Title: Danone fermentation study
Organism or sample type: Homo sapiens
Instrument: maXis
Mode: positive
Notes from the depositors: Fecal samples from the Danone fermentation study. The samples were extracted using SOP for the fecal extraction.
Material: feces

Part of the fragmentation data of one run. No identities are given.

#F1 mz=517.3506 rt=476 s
517.3482(100)
515.3599(21)
515.4013(15)
401.2692(15)
514.3998(9)
402.2723(8)
169.0762(7)
227.1252(6)
514.4416(6)
497.3888(6)
515.2726(6)
263.2048(5)
496.3906(5)
203.1771(5)
191.1782(4)
401.2299(4)
190.1630(4)
204.1835(4)
327.2943(4)
125.0224(4)
245.1492(4)
147.1165(4)

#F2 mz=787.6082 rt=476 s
405.2971(100)
406.3012(29)
407.3020(4)
785.5346(4)
262.2524(3)
784.5442(3)
785.5900(3)
783.5883(3)
125.0211(2)
337.1039(2)

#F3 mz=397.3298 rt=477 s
397.3280(100)
395.3664(10)
157.0998(5)
175.1484(4)
128.1332(4)
351.2660(4)
149.0966(4)
213.1557(4)
395.2888(4)
128.0611(4)
123.0794(3)
135.1183(3)
147.1144(3)
308.2894(3)
381.2968(3)
81.0683(3)
85.0995(3)
243.1896(3)
243.2872(3)
305.2868(3)
317.2436(3)
352.3575(3)

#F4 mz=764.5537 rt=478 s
602.5007(100)
584.4858(65)
603.5040(36)
585.4957(26)
337.1076(23)
365.1390(21)
172.0959(18)
154.0851(17)
586.4931(13)
761.5303(12)
459.3240(10)
566.4702(9)
567.4802(9)
761.4647(8)
136.0730(7)
190.1077(7)
366.1349(7)
263.2147(6)
761.3727(6)
548.4636(6)
101.0679(5)
109.0663(5)

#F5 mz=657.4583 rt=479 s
401.2168(100)
383.2053(73)
213.1122(70)
227.1260(67)
655.4470(54)
639.4440(47)
483.3664(42)
469.3592(42)
402.2200(33)
586.4124(29)
175.0968(29)
640.4448(27)
655.9380(26)
157.0838(20)
470.3492(19)
125.0966(18)
305.1613(17)
654.4430(16)
139.0727(15)
655.4034(15)
171.0989(14)
83.0847(13)

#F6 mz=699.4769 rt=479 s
699.4789(100)
696.9995(7)
697.4651(6)
696.4707(4)
117.0918(3)
459.3330(3)
401.2265(3)
697.3518(3)
696.5538(2)
349.1697(2)
175.1343(2)
337.1048(2)
261.1134(2)
233.1750(2)
540.4784(2)
545.3718(2)
278.2175(2)
313.2719(2)
244.1689(2)
186.1225(2)
540.3890(1)
311.2186(1)

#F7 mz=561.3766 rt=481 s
561.3775(100)
559.3912(9)
249.1091(7)
559.4791(4)
558.4534(3)
305.1353(3)
559.8234(2)
233.1140(2)
306.1402(2)
423.3105(2)
97.1011(2)
250.1454(1)
128.0846(1)
313.2742(1)
530.2067(1)
558.3999(1)
349.2748(1)
313.1696(1)
510.4020(1)
332.1309(1)
124.0741(1)
158.1164(1)

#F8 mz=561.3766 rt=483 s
561.3762(100)
559.3970(10)
249.1085(4)
559.4886(4)
233.1095(3)
559.3135(2)
558.4440(2)
558.4070(2)
313.2755(1)
205.1363(1)
305.1300(1)
350.2718(1)
199.2280(1)
112.0711(1)
100.8585(1)
558.6972(1)
303.2399(1)
543.0461(1)
159.0692(1)
307.1870(1)
513.3826(1)
529.4580(1)

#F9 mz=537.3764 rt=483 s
537.3748(100)
535.3640(15)
534.3880(9)
535.2894(4)
181.1199(4)
522.3863(3)
140.0695(3)
535.4703(3)
153.0569(3)
516.4633(3)
521.3841(3)
313.2748(2)
492.1306(2)
493.3718(2)
381.2914(2)
535.8076(2)
142.0247(2)
177.1323(2)
366.1480(2)
473.6530(2)
81.0712(2)
107.0420(2)

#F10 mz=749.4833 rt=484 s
749.4810(100)
337.1043(30)
747.4853(23)
746.5461(21)
338.1118(17)
747.5451(12)
431.3098(11)
745.5283(9)
432.3158(9)
584.4854(7)
505.3522(7)
747.4047(6)
586.4822(6)
730.5229(4)
746.4792(4)
158.0864(4)
181.1208(4)
731.5079(4)
365.1324(4)
349.2797(4)
267.1282(3)
747.3511(3)

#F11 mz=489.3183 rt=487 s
489.3185(100)
449.3370(8)
429.3002(8)
487.3598(6)
165.0942(5)
430.2953(3)
486.4161(2)
467.3517(2)
121.0973(2)
210.1104(2)
451.3501(2)
81.0690(2)
452.3235(2)
470.4010(2)
161.1334(1)
125.1317(1)
444.2917(1)
203.1298(1)
235.1257(1)
486.3586(1)
319.2248(1)
428.4162(1)

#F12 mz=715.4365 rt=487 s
715.4359(100)
367.3193(24)
713.5326(22)
233.0766(19)
712.5300(12)
713.4640(10)
527.3286(10)
459.1947(8)
329.2452(6)
531.3660(6)
301.2178(6)
711.5334(5)
368.3235(5)
545.3445(3)
712.4441(3)
337.0956(3)
369.3311(3)
403.2104(3)
528.3328(3)
289.1041(3)
273.1061(3)
529.3538(2)
